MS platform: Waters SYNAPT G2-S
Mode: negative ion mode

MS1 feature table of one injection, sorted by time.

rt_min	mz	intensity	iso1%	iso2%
7.27	348.185	2.7e2	-	-
7.29	240.160	1.1e3	-	-
7.29	547.018	8.0e2	-	-
7.29	369.192	6.2e2	-	-
7.29	329.107	5.8e2	-	-
7.31	226.145	3.1e3	-	-
7.31	252.161	2.2e3	-	-
7.31	243.160	1.7e3	-	-
7.31	223.170	7.6e2	-	-
7.31	311.222	6.3e2	-	-
7.31	400.087	5.6e2	-	-
7.31	209.118	5.2e2	-	-
7.31	563.010	3.8e2	-	-
7.32	311.187	3.6e3	-	-
7.32	309.102	1.6e3	17	-
7.32	365.197	1.3e3	38	-
7.32	174.956	1.1e3	-	-
7.32	313.112	8.3e2	-	-
7.32	293.177	5.9e2	-	-
7.32	624.325	4.1e2	-	-
7.32	367.211	3.7e2	-	-
7.32	343.049	3.6e2	-	-
7.35	363.182	4.0e3	24	-
7.35	325.203	2.2e3	-	-
7.35	321.044	9.5e2	-	-
7.35	229.145	5.0e2	-	-
7.35	327.219	3.5e2	-	-
7.37	285.077	2.6e3	21	-
7.37	183.102	1.2e3	-	-
7.37	358.133	3.5e2	-	-
7.37	548.022	2.7e2	-	-
7.39	183.139	1.6e3	-	-
7.39	264.125	1.3e3	-	-
7.39	501.167	1.0e3	-	-
7.39	275.096	8.7e2	-	-
7.39	353.197	7.2e2	-	-
7.39	542.035	4.9e2	50	-
7.39	313.062	4.3e2	-	-
7.39	359.064	3.7e2	-	-
7.40	236.096	1.4e3	-	-
